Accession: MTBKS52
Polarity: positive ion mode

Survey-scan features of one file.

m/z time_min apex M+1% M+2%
575.511 16.45 3.8e1 - -
585.504 16.45 2.9e1 - -
669.588 16.45 2.4e1 - -
579.551 16.46 6.4e1 - -
690.677 16.46 5.6e1 - -
670.619 16.46 4.3e1 - -
563.528 16.46 4.2e1 - -
706.680 16.46 3.4e1 - -
542.549 16.46 3.3e1 - -
629.566 16.46 4.0e1 - -
572.503 16.46 3.8e1 - -
673.623 16.46 3.7e1 - -
701.657 16.46 1.9e1 - -
186.145 16.46 1.8e1 - -
630.580 16.47 7.7e1 - -
406.323 16.47 7.6e1 - -
692.685 16.47 5.3e1 - -
793.546 16.47 3.4e1 - -
521.466 16.47 2.6e1 - -
750.540 16.47 1.7e1 - -
581.565 16.48 6.7e1 - -
628.568 16.48 5.4e1 - -
666.670 16.48 4.7e1 - -
547.475 16.48 4.2e1 - -
708.655 16.48 2.8e1 - -
407.319 16.48 2.6e1 - -
143.958 16.48 2.3e1 - -
519.462 16.48 1.9e1 - -
651.509 16.48 1.7e1 - -
140.992 16.48 1.6e1 - -
490.432 16.48 1.3e1 - -
546.495 16.49 4.8e1 - -
716.703 16.49 3.0e1 - -
736.662 16.49 1.7e1 - -
595.591 16.50 5.1e1 - -
651.630 16.50 4.5e1 - -
704.693 16.50 4.0e1 - -
670.608 16.50 3.9e1 - -
661.626 16.50 3.5e1 - -
555.554 16.50 3.5e1 - -
722.725 16.50 2.9e1 - -
770.829 16.50 2.8e1 - -
712.654 16.50 2.1e1 - -
397.320 16.51 5.8e1 - -
591.542 16.51 5.2e1 - -
532.466 16.51 3.7e1 - -
601.532 16.51 3.3e1 - -
557.456 16.51 1.7e1 - -
838.820 16.52 2.3e1 - -
665.546 16.52 1.4e1 - -
621.587 16.52 5.7e1 - -
534.489 16.52 5.7e1 - -
265.956 16.52 4.8e1 - -
631.580 16.52 4.6e1 - -
657.598 16.52 3.9e1 - -
684.632 16.52 3.8e1 - -
561.509 16.52 3.5e1 - -
542.558 16.52 3.4e1 - -
689.670 16.52 3.0e1 - -
678.662 16.53 5.4e1 - -
498.898 16.53 3.5e1 - -
338.331 16.53 3.2e1 - -
543.445 16.53 2.4e1 - -
665.660 16.54 3.8e1 - -
716.681 16.54 3.6e1 - -
525.517 16.54 2.6e1 - -
701.672 16.54 2.4e1 - -
399.295 16.54 2.3e1 - -
326.875 16.54 1.4e1 - -
579.551 16.55 5.9e1 - -
537.512 16.55 3.3e1 - -
115.084 16.55 2.9e1 - -
518.450 16.55 2.7e1 - -
744.720 16.55 2.7e1 - -
527.539 16.55 2.2e1 - -
644.589 16.56 6.5e1 - -
577.530 16.56 4.8e1 - -
586.529 16.56 3.7e1 - -
549.512 16.56 3.4e1 - -
702.853 16.56 2.7e1 - -
662.468 16.56 1.3e1 - -
526.520 16.57 6.6e1 - -
146.978 16.57 4.6e1 - -
481.439 16.57 1.6e1 - -
605.562 16.57 5.6e1 - -
560.504 16.57 5.6e1 - -
642.575 16.57 4.6e1 - -
589.531 16.57 4.3e1 - -
498.886 16.57 4.2e1 - -
547.490 16.57 2.8e1 - -
685.417 16.57 2.4e1 - -
357.263 16.57 1.4e1 - -
430.901 16.58 7.5e1 - -
666.671 16.58 6.3e1 - -
651.655 16.58 3.5e1 - -
706.701 16.58 3.2e1 - -
641.553 16.58 2.7e1 - -
393.287 16.58 1.9e1 - -
591.550 16.59 5.4e1 - -
492.442 16.59 3.1e1 - -
557.468 16.59 2.7e1 - -
559.490 16.59 2.3e1 - -
756.711 16.59 2.2e1 - -
524.498 16.60 6.7e1 - -
540.530 16.60 5.6e1 - -
617.444 16.60 4.0e1 - -
597.593 16.60 3.9e1 - -
700.660 16.60 3.7e1 - -
611.603 16.60 3.3e1 - -
535.492 16.60 3.2e1 - -
558.485 16.60 3.2e1 - -
407.325 16.60 2.4e1 - -
468.456 16.60 1.6e1 - -
652.646 16.61 6.8e1 - -
628.571 16.61 4.7e1 - -
612.523 16.61 4.0e1 - -
518.457 16.61 3.5e1 - -
143.063 16.61 2.9e1 - -
144.980 16.62 7.5e1 - -
615.542 16.62 4.1e1 - -
514.503 16.62 3.2e1 - -
770.832 16.62 2.6e1 - -
554.549 16.63 7.4e1 - -
637.636 16.63 5.2e1 - -
694.698 16.63 3.3e1 - -
506.469 16.63 3.2e1 - -
640.669 16.63 2.7e1 - -
697.644 16.63 2.2e1 - -
341.262 16.63 1.9e1 - -
476.406 16.63 1.3e1 - -
664.656 16.63 6.1e1 - -
508.470 16.63 4.6e1 - -
741.867 16.63 1.6e1 - -
486.370 16.63 1.4e1 - -
610.603 16.64 7.4e1 - -
630.582 16.64 7.3e1 - -
676.648 16.64 6.6e1 - -
686.642 16.64 5.1e1 - -
645.606 16.64 4.2e1 - -
643.576 16.64 3.3e1 - -
748.735 16.64 2.0e1 - -
756.701 16.64 1.5e1 - -
662.641 16.65 7.9e1 - -
430.908 16.65 7.5e1 - -
609.601 16.65 6.3e1 - -
579.559 16.65 5.6e1 - -
674.647 16.65 5.4e1 - -
560.512 16.65 4.6e1 - -
690.671 16.65 4.4e1 - -
496.471 16.65 4.2e1 - -
556.562 16.65 4.1e1 - -
313.230 16.65 2.7e1 - -
511.484 16.65 2.6e1 - -
667.561 16.65 1.8e1 - -
567.549 16.66 5.7e1 - -
624.185 16.66 3.9e1 - -
498.491 16.66 3.6e1 - -
494.458 16.66 3.6e1 - -
521.480 16.66 2.7e1 - -
736.704 16.66 2.0e1 - -
529.524 16.66 1.4e1 - -
611.183 16.67 5.6e1 - -
397.312 16.67 4.8e1 - -
612.175 16.67 4.7e1 46 -
589.525 16.67 4.3e1 - -
561.502 16.67 3.8e1 - -
484.475 16.67 2.8e1 - -
129.987 16.67 2.7e1 - -
695.633 16.67 2.3e1 - -
436.337 16.68 4.7e1 - -
603.543 16.68 4.6e1 - -
566.872 16.68 4.4e1 - -
702.856 16.68 3.6e1 - -
627.546 16.68 3.1e1 - -
541.529 16.68 2.3e1 - -
660.620 16.68 6.1e1 - -
429.249 16.68 5.4e1 - -
611.613 16.68 5.1e1 - -
577.537 16.68 5.1e1 - -
279.154 16.68 3.8e1 - -
103.957 16.68 2.4e1 - -
149.022 16.69 7.6e1 - -
654.610 16.69 4.6e1 - -
784.568 16.69 4.2e1 - -
657.588 16.69 3.7e1 - -
422.323 16.69 3.2e1 - -
143.068 16.69 2.4e1 - -
773.767 16.69 1.6e1 - -
624.620 16.70 7.2e1 - -
630.588 16.70 7.2e1 - -
658.608 16.70 6.4e1 - -
688.665 16.70 5.3e1 - -
586.517 16.70 4.4e1 - -
508.480 16.70 3.8e1 - -
634.856 16.70 3.3e1 - -
655.589 16.70 3.1e1 - -
617.567 16.71 6.0e1 - -
549.493 16.71 4.0e1 - -
716.691 16.71 3.5e1 - -
506.460 16.71 3.1e1 - -
